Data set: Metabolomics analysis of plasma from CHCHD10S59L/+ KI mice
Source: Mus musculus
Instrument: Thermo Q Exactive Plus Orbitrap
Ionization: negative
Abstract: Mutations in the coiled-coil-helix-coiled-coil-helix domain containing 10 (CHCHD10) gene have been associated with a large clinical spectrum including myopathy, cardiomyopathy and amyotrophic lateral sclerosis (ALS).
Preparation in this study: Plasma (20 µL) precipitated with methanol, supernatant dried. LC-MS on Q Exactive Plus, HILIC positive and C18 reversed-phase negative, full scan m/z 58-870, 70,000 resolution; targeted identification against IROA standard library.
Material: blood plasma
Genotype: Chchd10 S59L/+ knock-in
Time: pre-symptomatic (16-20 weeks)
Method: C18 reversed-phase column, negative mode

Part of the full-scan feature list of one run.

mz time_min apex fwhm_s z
451.293 9.06 1.4e5 3 1
257.093 9.07 2.2e5 4 1
265.120 9.07 2.2e5 3 1
174.055 9.08 4.0e5 3 -
304.188 9.08 3.0e5 4 1
197.043 9.09 6.9e5 6 1
445.078 9.09 5.1e5 4 1
190.050 9.09 3.0e5 3 -
255.088 9.09 1.6e5 5 -
259.014 9.09 1.5e5 6 -
127.075 9.10 8.4e5 4 1
275.104 9.10 2.8e5 3 1
239.054 9.11 2.7e5 4 -
151.039 9.11 5.8e5 3 1
242.140 9.12 5.2e5 5 1
194.045 9.12 3.1e5 3 -
281.115 9.12 5.4e5 3 1
383.219 9.12 2.0e5 3 1
159.102 9.13 3.7e5 4 -
231.124 9.13 1.9e5 4 -
218.082 9.14 8.2e5 4 1
273.008 9.14 3.4e5 7 -
230.140 9.14 2.1e5 5 -
468.201 9.14 1.7e5 3 1
145.923 9.14 1.6e5 52 -
114.933 9.15 6.0e5 23 -
145.086 9.15 1.9e5 3 -
121.028 9.16 3.2e5 8 -
369.117 9.16 1.8e5 4 1
347.135 9.17 9.5e5 4 1
237.040 9.17 2.0e5 4 -
457.166 9.18 2.7e5 6 1
361.191 9.18 3.9e5 3 1
398.230 9.19 7.4e5 3 1
224.129 9.19 4.3e5 5 1
444.233 9.20 3.7e5 4 -
490.239 9.20 2.8e5 5 1
212.129 9.20 2.5e5 3 1
203.129 9.20 1.5e5 4 -
576.185 9.20 2.2e5 5 1
163.076 9.20 1.5e5 5 -
103.919 9.21 4.8e5 9 -
304.081 9.21 3.3e5 3 -
351.154 9.21 2.2e5 3 1
254.140 9.22 7.3e5 3 1
173.926 9.22 2.2e5 38 -
581.338 9.22 1.6e5 3 -
118.926 9.23 3.3e5 3 -
183.066 9.23 2.7e5 3 1
273.135 9.24 1.9e5 4 -
201.113 9.25 5.7e5 4 1
229.108 9.25 5.4e5 4 1
357.204 9.25 6.2e5 5 1
468.201 9.25 1.6e5 3 -
242.140 9.26 7.5e5 4 1
198.150 9.26 4.3e5 3 1
289.039 9.26 2.7e5 5 -
310.128 9.26 1.7e5 3 -
257.103 9.26 8.6e5 5 -
279.085 9.26 1.7e5 4 -
244.119 9.27 2.3e5 4 1
169.086 9.28 1.6e5 7 -
227.092 9.29 8.7e5 4 -
118.926 9.29 3.3e5 4 -
179.034 9.29 1.6e5 9 -
187.116 9.29 1.7e5 5 -
251.101 9.29 2.6e5 4 -
245.103 9.30 4.8e5 4 1
355.224 9.31 6.9e5 3 1
261.135 9.31 4.3e5 7 1
229.119 9.31 3.9e5 4 1
307.134 9.32 2.6e5 4 1
245.151 9.33 2.0e5 4 -
130.086 9.33 1.6e5 17 -
218.982 9.33 1.6e5 46 -
146.960 9.34 4.9e5 40 -
118.926 9.34 3.2e5 2 -
317.154 9.34 1.9e5 2 -
331.078 9.35 1.9e5 4 -
198.113 9.35 1.6e5 4 -
263.091 9.35 9.3e5 4 1
238.072 9.35 7.1e5 3 -
330.945 9.36 1.9e5 6 -
417.120 9.36 3.2e5 3 1
331.098 9.36 2.8e5 3 -
268.974 9.37 6.1e5 6 -
336.962 9.37 4.1e5 5 1
308.112 9.37 4.2e5 3 1
254.067 9.39 1.9e5 3 -
314.980 9.39 3.3e5 5 -
239.090 9.39 2.7e5 6 -
180.972 9.39 5.8e5 45 -
256.156 9.39 1.5e5 4 -
298.130 9.40 2.6e5 5 1
383.219 9.40 1.6e5 6 1
118.926 9.40 3.3e5 6 -
371.902 9.41 1.5e5 38 -
373.235 9.42 3.1e5 4 1
171.102 9.42 2.0e5 5 -
252.124 9.42 1.9e5 3 -
306.102 9.43 2.2e5 4 1
184.915 9.43 2.2e5 44 -
283.119 9.44 7.0e5 4 1
185.081 9.44 3.1e5 8 -
369.204 9.44 9.7e5 3 1
285.182 9.44 6.7e5 3 1
359.175 9.44 2.3e5 3 1
259.119 9.44 2.2e5 7 -
336.105 9.45 2.7e5 3 1
305.101 9.45 1.7e5 3 -
433.256 9.45 5.2e5 4 1
455.150 9.45 4.2e5 3 -
322.128 9.45 2.3e5 3 -
210.150 9.46 5.8e5 3 1
175.959 9.46 2.7e5 59 -
487.176 9.46 1.7e5 4 -
229.108 9.47 3.0e5 4 1
269.013 9.48 1.5e5 4 -
113.925 9.48 8.9e5 44 -
200.092 9.48 2.0e5 10 -
384.936 9.48 1.7e5 9 -
156.102 9.48 1.7e5 8 -
117.918 9.48 5.0e5 38 -
103.919 9.48 4.8e5 22 -
231.087 9.48 4.4e5 4 1
244.127 9.48 1.8e5 4 -
93.033 9.49 2.3e5 5 -
403.246 9.49 1.5e5 5 -
329.122 9.50 3.9e5 4 -
205.011 9.50 2.2e5 5 -
221.082 9.50 4.1e5 4 -
230.082 9.50 1.9e5 3 -
211.097 9.51 3.2e5 16 -
313.130 9.51 1.5e5 5 -
127.075 9.52 1.5e5 4 -
213.963 9.52 7.1e5 18 -
378.919 9.52 3.3e5 31 -
367.149 9.52 1.6e5 4 -
299.162 9.53 1.0e6 3 1
207.043 9.53 1.7e5 5 -
258.171 9.53 1.5e5 3 -
304.915 9.53 2.5e5 43 -
323.198 9.54 3.5e5 3 -
244.155 9.54 1.6e5 3 -
231.093 9.55 1.6e5 3 -
471.181 9.55 7.1e5 3 1
453.223 9.55 3.8e5 2 -
92.025 9.55 3.6e5 2 -
321.219 9.55 1.9e5 3 -
375.206 9.56 6.3e5 3 1
257.101 9.56 4.6e5 4 1
239.075 9.56 2.0e5 3 -
168.102 9.56 2.3e5 4 -
339.229 9.57 2.7e5 3 -
311.112 9.57 2.0e5 3 -
110.975 9.57 6.4e5 6 -
92.025 9.57 5.8e5 2 -
159.102 9.57 5.6e5 4 1
118.926 9.57 3.1e5 5 -
343.011 9.57 2.1e5 5 -
288.956 9.58 4.7e5 5 -
108.020 9.58 3.2e5 5 -
552.971 9.58 2.5e5 5 -
428.943 9.58 5.5e5 6 -
225.114 9.58 2.8e5 5 -
79.955 9.58 2.0e5 3 -
244.128 9.58 2.9e5 4 -
111.019 9.58 2.6e5 98 -
496.930 9.58 2.1e5 6 -
245.103 9.59 2.1e5 3 -
290.953 9.59 2.0e5 5 -
370.915 9.59 4.2e5 5 -
118.926 9.59 3.7e5 4 -
171.982 9.59 3.3e5 6 -
234.004 9.59 2.7e5 5 -
300.981 9.59 2.6e5 5 -
502.948 9.59 1.8e5 6 -
114.933 9.60 6.8e5 20 -
434.960 9.60 5.1e5 5 -
254.067 9.60 4.3e5 4 -
263.150 9.60 2.0e5 6 -
355.224 9.60 1.8e5 4 -
100.932 9.60 1.7e5 3 -
268.156 9.61 1.9e5 3 -
244.028 9.61 1.9e5 6 -
231.093 9.61 2.1e5 2 -
382.235 9.61 1.8e5 3 -
193.050 9.62 1.6e5 9 -
245.140 9.62 3.4e5 6 -
143.107 9.63 7.5e5 4 1
190.087 9.63 1.5e5 4 -
255.085 9.63 3.2e5 3 -
234.077 9.63 2.5e5 9 -
331.134 9.63 1.5e5 6 -
373.235 9.63 1.0e6 3 1
231.087 9.63 2.1e5 4 -
310.932 9.64 4.7e5 43 -
248.961 9.65 7.1e5 43 -
316.948 9.65 4.4e5 36 -
118.926 9.65 3.6e5 4 -
486.212 9.65 3.3e5 3 1
190.928 9.65 2.8e5 46 -
166.924 9.66 1.6e5 43 -
311.162 9.66 3.2e5 4 1
557.218 9.67 3.7e5 3 -
253.106 9.68 3.3e5 4 -
441.084 9.68 2.8e5 3 -
463.067 9.68 2.3e5 4 -
363.188 9.68 2.2e5 4 -
258.172 9.68 1.8e5 4 -
197.082 9.68 1.6e5 5 -
339.038 9.68 9.6e5 6 -
313.177 9.68 3.8e5 2 -
153.091 9.68 1.7e5 4 -
97.065 9.68 1.7e5 4 -
100.932 9.68 1.7e5 4 -
238.109 9.68 1.5e5 2 -
287.023 9.69 4.8e5 4 -
289.023 9.69 3.8e5 5 -
213.113 9.69 3.5e5 5 -
329.161 9.69 3.2e5 4 -
325.214 9.69 2.7e5 4 -
229.108 9.69 2.3e5 4 -
503.120 9.69 2.2e5 4 -
513.319 9.69 1.9e5 2 -
328.026 9.69 1.7e5 5 -
187.430 9.69 1.6e5 2 -
361.190 9.69 7.0e5 3 1
169.086 9.69 5.6e5 4 -
348.998 9.69 3.8e5 4 -
255.073 9.69 2.9e5 5 -
304.026 9.69 2.9e5 5 -
645.219 9.69 2.5e5 3 -
558.221 9.69 1.8e5 2 -
386.029 9.69 1.7e5 5 -
388.209 9.69 1.5e5 4 -
318.041 9.70 7.0e5 5 1
256.119 9.70 3.0e5 4 -
509.136 9.70 2.2e5 4 -
651.235 9.70 2.1e5 3 -
496.102 9.70 1.9e5 4 -
667.202 9.70 1.8e5 2 -
638.202 9.70 1.8e5 2 -
381.240 9.70 1.6e5 4 -
428.114 9.70 8.5e5 3 1
123.080 9.70 3.0e5 3 -
431.122 9.70 2.2e5 3 -
291.019 9.70 2.1e5 2 -
201.113 9.70 1.7e5 6 -
357.011 9.70 1.7e5 5 -
309.005 9.71 9.5e5 4 -
332.021 9.71 9.2e5 5 -
267.038 9.71 4.5e5 6 -
324.055 9.71 3.1e5 5 -
343.188 9.71 2.6e5 8 -
293.041 9.71 2.5e5 4 -
454.239 9.71 2.0e5 3 -
457.123 9.71 1.7e5 3 -
119.034 9.71 5.6e5 90 -
113.023 9.71 3.1e5 151 -
175.097 9.71 2.6e5 16 -
181.050 9.71 2.6e5 5 -
269.036 9.71 2.2e5 6 -
328.995 9.71 2.1e5 5 -
740.248 9.71 1.6e5 2 -
225.053 9.72 9.9e5 5 -
113.925 9.72 7.9e5 5 -
189.104 9.72 4.7e5 3 -
407.025 9.72 3.6e5 6 -
101.023 9.72 3.2e5 93 -
245.056 9.72 3.1e5 4 -
210.113 9.72 2.3e5 8 -
400.008 9.72 2.0e5 5 -
315.146 9.72 1.5e5 5 -
513.229 9.72 1.5e5 3 -
141.091 9.72 1.5e5 6 -
219.951 9.72 1.7e5 52 -
310.007 9.72 1.6e5 4 -
187.941 9.72 1.5e5 2 -
295.167 9.72 1.5e5 3 -
96.959 9.73 3.2e5 35 -
361.151 9.73 2.5e5 3 -
271.130 9.73 1.7e5 10 -
318.204 9.73 6.2e5 4 1
413.042 9.73 3.0e5 6 -
412.246 9.74 1.8e5 5 -
118.926 9.74 3.3e5 2 -
475.013 9.74 1.6e5 5 -
269.140 9.75 2.1e5 6 -
326.123 9.76 2.2e5 3 -
299.162 9.76 3.9e5 7 1
107.049 9.76 3.4e5 7 -
353.209 9.77 7.5e5 3 -
254.995 9.77 4.5e5 6 -
484.233 9.77 1.9e5 7 1
254.101 9.78 1.7e5 5 -
226.145 9.79 3.2e5 3 1
270.901 9.79 2.4e5 5 -
272.898 9.79 2.4e5 5 -
165.978 9.80 2.9e5 20 -
301.061 9.80 1.8e5 4 -
239.090 9.81 8.5e5 4 1
271.117 9.81 4.3e5 5 1
203.128 9.81 3.7e5 5 -
213.074 9.81 2.5e5 8 -
253.145 9.81 1.9e5 3 -
255.124 9.81 1.0e6 4 -
277.106 9.81 1.7e5 4 -
146.089 9.81 1.6e5 5 -
259.119 9.81 6.5e5 4 1
307.078 9.81 2.2e5 5 -
525.228 9.82 3.7e5 2 1
189.113 9.82 1.7e5 5 -
373.190 9.82 9.1e5 3 1
295.167 9.82 8.2e5 3 1
280.117 9.82 2.2e5 4 -
109.028 9.82 1.9e5 11 -
569.218 9.82 1.7e5 2 -
118.926 9.83 3.5e5 4 -
400.209 9.83 3.0e5 4 -
451.208 9.83 2.8e5 3 -
285.146 9.83 1.5e5 4 -
152.034 9.85 2.3e5 4 -
239.903 9.85 1.6e5 34 -
268.156 9.86 5.7e5 3 1
460.213 9.86 2.8e5 4 1
333.094 9.86 2.0e5 4 -
211.097 9.86 9.0e5 4 -
265.106 9.86 7.1e5 4 1
114.933 9.86 6.3e5 23 -
331.180 9.86 2.8e5 4 1
427.155 9.86 2.6e5 3 1
194.045 9.86 2.4e5 3 -
167.107 9.86 2.3e5 3 -
279.085 9.86 1.7e5 4 -
295.203 9.87 1.6e5 4 -
177.055 9.87 1.5e5 3 -
359.125 9.87 6.2e5 3 -
119.034 9.88 3.8e5 109 -
426.204 9.88 3.4e5 3 1
372.193 9.88 2.6e5 3 -
173.118 9.89 6.8e5 5 -
494.304 9.89 1.8e5 3 1
253.051 9.89 7.8e5 3 -
242.140 9.90 3.3e5 21 -
253.016 9.90 1.6e5 6 -
118.926 9.90 3.3e5 2 -
387.251 9.90 4.8e5 3 1
178.050 9.90 3.2e5 4 -
460.319 9.90 1.6e5 3 -
376.099 9.91 1.9e5 4 -
319.203 9.91 1.7e5 4 -
308.112 9.91 7.9e5 5 1
134.060 9.91 3.5e5 3 -
200.129 9.91 2.3e5 3 -
196.134 9.91 1.5e5 5 -
193.951 9.92 1.5e5 35 -
297.135 9.93 4.4e5 3 1
259.119 9.94 4.7e5 5 1
199.097 9.95 4.1e5 5 1
443.288 9.95 3.2e5 12 -
399.251 9.95 2.7e5 4 1
299.198 9.95 8.2e5 4 1
255.114 9.96 2.6e5 3 -
296.148 9.96 1.9e5 4 -
341.209 9.96 7.0e5 3 1
245.103 9.96 5.2e5 4 1
386.239 9.96 3.4e5 9 -
280.117 9.96 3.3e5 3 -
153.055 9.96 2.1e5 3 -
215.092 9.96 1.9e5 7 -
168.139 9.96 1.6e5 4 -
357.240 9.97 9.3e5 4 1
185.081 9.97 8.4e5 3 1
257.140 9.97 3.9e5 7 1
155.071 9.97 2.2e5 3 -
273.135 9.97 2.0e5 6 -
339.229 9.97 1.6e5 9 -
253.070 9.97 3.8e5 3 -
471.181 9.97 1.7e5 8 -
494.217 9.97 1.6e5 3 -
167.107 9.98 2.0e5 4 -
375.167 9.98 6.6e5 6 1
271.119 9.98 2.1e5 7 -
343.224 9.99 2.3e5 3 1
340.138 9.99 2.2e5 7 1
273.171 10.01 1.7e5 6 -
118.926 10.01 3.4e5 5 -
333.183 10.02 8.2e5 3 1
293.101 10.02 1.5e5 4 -
225.113 10.03 8.2e5 4 -
355.224 10.03 2.7e5 4 1
360.240 10.03 3.0e5 3 1
387.251 10.04 1.8e5 4 -
247.155 10.04 1.6e5 4 -
231.124 10.05 3.8e5 7 1
134.060 10.06 3.1e5 4 -
350.120 10.06 6.5e5 3 1
178.050 10.06 3.8e5 4 -
118.926 10.06 3.3e5 2 -
